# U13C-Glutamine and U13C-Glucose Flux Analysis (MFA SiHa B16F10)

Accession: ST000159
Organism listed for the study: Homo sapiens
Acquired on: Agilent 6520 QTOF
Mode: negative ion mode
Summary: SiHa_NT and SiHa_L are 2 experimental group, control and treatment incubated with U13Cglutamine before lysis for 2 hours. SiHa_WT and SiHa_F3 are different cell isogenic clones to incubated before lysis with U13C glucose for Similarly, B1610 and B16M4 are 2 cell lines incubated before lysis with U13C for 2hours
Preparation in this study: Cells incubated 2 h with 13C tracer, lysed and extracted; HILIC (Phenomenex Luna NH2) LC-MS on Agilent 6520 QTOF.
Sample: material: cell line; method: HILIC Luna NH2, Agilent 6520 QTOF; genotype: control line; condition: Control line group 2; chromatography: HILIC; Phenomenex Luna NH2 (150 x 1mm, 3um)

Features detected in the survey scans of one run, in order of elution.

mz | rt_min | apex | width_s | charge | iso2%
344.032 | 15.38 | 2.0e3 | 17 | - | -
315.181 | 15.40 | 1.6e3 | 23 | - | -
346.035 | 15.40 | 1.2e3 | 15 | - | -
276.101 | 15.41 | 1.3e3 | 23 | - | -
641.210 | 15.41 | 1.3e3 | 20 | - | -
408.108 | 15.41 | 1.2e3 | 19 | - | -
604.991 | 15.41 | 1.0e3 | 19 | - | -
514.226 | 15.41 | 1.0e3 | 25 | - | -
356.051 | 15.43 | 2.5e3 | 18 | - | -
415.025 | 15.43 | 1.5e3 | 20 | - | -
391.003 | 15.43 | 1.4e3 | 12 | 1 | -
261.126 | 15.43 | 1.1e3 | 7 | - | -
271.095 | 15.45 | 1.5e3 | 16 | - | -
195.039 | 15.45 | 1.2e3 | 19 | - | -
150.936 | 15.46 | 1.6e3 | 85 | - | -
232.062 | 15.46 | 1.0e3 | 27 | - | -
193.055 | 15.48 | 1.3e3 | 23 | - | -
548.148 | 15.48 | 1.3e3 | 19 | - | -
1001.915 | 15.50 | 3.7e3 | 4 | - | -
691.973 | 15.50 | 3.4e3 | 8 | - | -
880.021 | 15.50 | 2.4e3 | 6 | - | -
1030.007 | 15.50 | 1.8e3 | 7 | - | -
296.050 | 15.50 | 1.5e3 | 23 | - | -
997.010 | 15.50 | 1.1e3 | 7 | - | -
293.892 | 15.50 | 1.0e3 | 11 | - | -
152.931 | 15.51 | 1.2e3 | 68 | - | -
216.921 | 15.51 | 1.2e3 | 16 | - | -
151.986 | 15.51 | 1.2e3 | 19 | - | -
391.011 | 15.51 | 1.1e3 | 8 | - | -
214.917 | 15.53 | 1.2e3 | 28 | - | -
247.049 | 15.55 | 1.8e3 | 20 | - | -
433.289 | 15.56 | 1.6e3 | 18 | - | -
211.077 | 15.56 | 1.1e3 | 61 | - | -
293.890 | 15.58 | 1.2e3 | 51 | - | -
352.057 | 15.60 | 1.5e3 | 8 | - | -
196.994 | 15.60 | 1.3e3 | 63 | - | -
454.110 | 15.60 | 1.3e3 | 16 | - | -
176.930 | 15.61 | 2.3e3 | 52 | - | -
198.961 | 15.61 | 1.5e3 | 55 | - | -
267.093 | 15.63 | 3.4e3 | 16 | - | -
265.148 | 15.63 | 3.1e3 | 64 | 1 | -
245.113 | 15.63 | 2.6e3 | 18 | - | -
325.163 | 15.63 | 1.1e3 | 10 | - | -
351.090 | 15.65 | 3.1e3 | 18 | - | -
208.935 | 15.65 | 1.5e3 | 44 | - | -
529.170 | 15.65 | 1.1e3 | 20 | - | -
404.231 | 15.65 | 1.0e3 | 44 | - | -
157.077 | 15.66 | 2.1e3 | 20 | - | -
177.039 | 15.66 | 1.6e3 | 6 | - | -
352.069 | 15.66 | 1.1e3 | 8 | - | -
253.075 | 15.66 | 1.1e3 | 18 | - | -
137.072 | 15.66 | 1.1e3 | 19 | - | -
239.060 | 15.68 | 3.0e3 | 15 | - | -
507.056 | 15.70 | 2.8e3 | 17 | 1 | 21
231.098 | 15.70 | 2.1e3 | 16 | - | -
157.076 | 15.70 | 2.0e3 | 9 | - | -
357.082 | 15.70 | 1.5e3 | 17 | - | -
217.098 | 15.70 | 1.2e3 | 21 | - | -
285.048 | 15.70 | 1.2e3 | 20 | - | -
603.043 | 15.70 | 1.0e3 | 14 | - | -
234.923 | 15.71 | 2.2e3 | 72 | - | -
273.125 | 15.73 | 3.5e3 | 17 | - | -
286.911 | 15.73 | 1.9e3 | 57 | - | -
227.203 | 15.73 | 1.2e3 | 22 | - | -
356.079 | 15.75 | 2.5e3 | 13 | - | -
395.065 | 15.75 | 2.0e3 | 19 | - | -
228.128 | 15.75 | 1.7e3 | 11 | - | -
475.301 | 15.75 | 1.4e3 | 69 | - | -
157.122 | 15.75 | 1.3e3 | 75 | - | -
190.061 | 15.78 | 2.7e3 | 18 | - | -
291.099 | 15.78 | 2.6e3 | 10 | - | -
203.069 | 15.78 | 1.7e3 | 8 | - | -
329.094 | 15.80 | 3.4e3 | 8 | - | -
191.064 | 15.80 | 1.4e3 | 19 | - | -
216.922 | 15.80 | 1.4e3 | 30 | - | -
432.262 | 15.80 | 1.3e3 | 162 | - | -
361.188 | 15.80 | 1.1e3 | 21 | - | -
328.058 | 15.81 | 3.5e3 | 19 | - | -
192.068 | 15.81 | 2.3e3 | 28 | - | -
271.100 | 15.81 | 1.6e3 | 44 | - | -
173.079 | 15.83 | 1.5e3 | 26 | - | -
325.151 | 15.83 | 1.2e3 | 6 | - | -
211.075 | 15.85 | 1.2e3 | 11 | - | -
270.881 | 15.85 | 1.0e3 | 16 | - | -
254.959 | 15.86 | 2.1e3 | 45 | - | -
193.061 | 15.86 | 1.5e3 | 17 | - | -
192.903 | 15.86 | 1.0e3 | 5 | - | -
129.020 | 15.86 | 1.0e3 | 15 | - | -
285.098 | 15.88 | 1.6e3 | 51 | - | -
203.072 | 15.88 | 1.2e3 | 9 | - | -
167.065 | 15.88 | 1.1e3 | 11 | - | -
131.053 | 15.90 | 2.5e3 | 13 | - | -
134.063 | 15.90 | 1.6e3 | 13 | - | -
88.041 | 15.90 | 1.4e3 | 14 | - | -
196.024 | 15.90 | 1.1e3 | 14 | - | -
165.059 | 15.91 | 2.9e3 | 16 | - | -
180.061 | 15.91 | 2.3e3 | 16 | - | -
159.065 | 15.91 | 1.1e3 | 19 | - | -
210.029 | 15.95 | 4.0e3 | 18 | - | -
208.029 | 15.95 | 1.8e3 | 16 | - | -
78.960 | 15.95 | 1.6e3 | 19 | - | -
327.998 | 15.95 | 1.2e3 | 18 | - | -
473.289 | 15.95 | 1.1e3 | 43 | - | -
173.109 | 15.95 | 1.0e3 | 5 | - | -
187.098 | 15.96 | 1.9e3 | 22 | - | -
545.072 | 15.98 | 1.8e3 | 21 | - | -
261.126 | 15.98 | 1.0e3 | 30 | - | -
433.292 | 16.01 | 1.6e3 | 56 | 1 | -
550.087 | 16.01 | 1.3e3 | 21 | - | -
233.049 | 16.03 | 2.1e3 | 6 | - | -
208.068 | 16.03 | 1.4e3 | 16 | - | -
73.028 | 16.05 | 1.7e3 | 20 | - | -
186.974 | 16.05 | 1.2e3 | 52 | - | -
668.102 | 16.06 | 2.5e3 | 21 | 1 | 24
139.000 | 16.06 | 2.0e3 | 14 | - | -
673.118 | 16.06 | 1.7e3 | 21 | - | -
690.084 | 16.06 | 1.5e3 | 21 | - | -
193.052 | 16.06 | 1.4e3 | 39 | - | -
695.100 | 16.06 | 1.2e3 | 20 | - | -
115.049 | 16.08 | 2.5e3 | 30 | - | -
116.009 | 16.08 | 2.1e3 | 20 | - | -
271.097 | 16.08 | 1.7e3 | 44 | - | -
147.030 | 16.10 | 2.6e3 | 23 | - | -
71.015 | 16.10 | 2.5e3 | 18 | - | -
198.912 | 16.10 | 1.1e3 | 31 | - | -
622.134 | 16.10 | 1.1e3 | 6 | - | -
635.080 | 16.11 | 2.3e3 | 20 | - | -
210.917 | 16.11 | 1.8e3 | 30 | - | -
705.997 | 16.11 | 1.3e3 | 22 | - | -
112.041 | 16.11 | 1.0e3 | 34 | - | -
639.092 | 16.13 | 2.8e3 | 19 | 1 | -
656.065 | 16.13 | 1.3e3 | 20 | - | -
620.119 | 16.15 | 4.0e3 | 14 | 1 | -
628.055 | 16.15 | 2.4e3 | 19 | 1 | -
306.549 | 16.15 | 1.0e3 | 10 | - | -
634.075 | 16.16 | 3.2e3 | 19 | - | -
641.099 | 16.16 | 2.4e3 | 19 | 1 | -
211.078 | 16.16 | 1.1e3 | 13 | - | -
633.072 | 16.18 | 3.3e3 | 19 | - | -
636.079 | 16.18 | 2.4e3 | 19 | - | -
610.086 | 16.18 | 2.4e3 | 21 | - | -
609.080 | 16.18 | 1.9e3 | 12 | - | -
608.079 | 16.18 | 1.8e3 | 25 | - | -
650.044 | 16.18 | 1.5e3 | 18 | 1 | -
285.096 | 16.18 | 1.4e3 | 9 | - | -
305.546 | 16.18 | 1.3e3 | 7 | - | -
569.077 | 16.18 | 1.1e3 | 12 | - | -
616.106 | 16.20 | 3.3e3 | 23 | - | -
655.059 | 16.20 | 1.6e3 | 20 | 1 | 73
638.088 | 16.20 | 1.4e3 | 14 | - | -
593.049 | 16.21 | 3.3e3 | 19 | 1 | -
615.090 | 16.21 | 2.5e3 | 13 | - | -
982.998 | 16.23 | 3.2e3 | 4 | - | -
607.076 | 16.23 | 2.0e3 | 26 | - | -
601.075 | 16.23 | 1.4e3 | 19 | - | -
691.980 | 16.23 | 1.4e3 | 7 | - | -
471.049 | 16.23 | 1.2e3 | 18 | - | -
302.533 | 16.23 | 1.1e3 | 9 | - | -
305.543 | 16.25 | 1.0e3 | 10 | - | -
592.044 | 16.26 | 1.3e3 | 20 | - | -
565.048 | 16.26 | 1.1e3 | 19 | - | -
156.948 | 16.28 | 3.2e3 | 12 | - | -
449.068 | 16.28 | 2.9e3 | 19 | - | -
177.046 | 16.28 | 2.4e3 | 8 | - | -
597.063 | 16.28 | 1.9e3 | 18 | - | -
286.911 | 16.28 | 1.4e3 | 11 | - | -
569.066 | 16.28 | 1.2e3 | 15 | - | -
596.052 | 16.28 | 1.2e3 | 14 | - | -
574.080 | 16.30 | 3.9e3 | 19 | - | -
208.935 | 16.30 | 1.8e3 | 10 | - | -
145.015 | 16.30 | 1.5e3 | 13 | - | -
469.042 | 16.30 | 1.4e3 | 18 | 1 | -
568.064 | 16.30 | 1.4e3 | 20 | - | -
595.054 | 16.30 | 1.3e3 | 21 | - | -
430.094 | 16.31 | 3.0e3 | 18 | - | -
309.084 | 16.31 | 2.8e3 | 19 | - | -
600.072 | 16.31 | 2.6e3 | 20 | - | -
171.066 | 16.31 | 2.4e3 | 11 | - | -
310.088 | 16.31 | 1.9e3 | 79 | - | -
234.923 | 16.31 | 1.6e3 | 12 | - | -
450.072 | 16.31 | 1.6e3 | 18 | - | -
235.991 | 16.31 | 1.1e3 | 9 | - | -
270.881 | 16.31 | 1.1e3 | 10 | - | -
236.988 | 16.33 | 3.7e3 | 10 | - | -
570.063 | 16.33 | 3.2e3 | 16 | - | -
307.089 | 16.33 | 3.1e3 | 7 | - | -
193.050 | 16.33 | 1.4e3 | 8 | - | -
451.072 | 16.33 | 1.3e3 | 20 | - | -
304.059 | 16.33 | 1.3e3 | 21 | - | -
287.540 | 16.33 | 1.2e3 | 20 | - | -
333.090 | 16.35 | 3.8e3 | 10 | - | -
146.044 | 16.35 | 2.2e3 | 6 | - | -
314.963 | 16.35 | 2.2e3 | 8 | - | -
239.998 | 16.35 | 2.1e3 | 10 | - | -
238.994 | 16.35 | 2.1e3 | 11 | - | -
237.994 | 16.35 | 1.5e3 | 6 | - | -
317.974 | 16.35 | 1.4e3 | 11 | - | -
171.006 | 16.35 | 1.2e3 | 12 | - | -
255.113 | 16.36 | 4.1e3 | 11 | - | -
316.973 | 16.36 | 1.8e3 | 8 | - | -
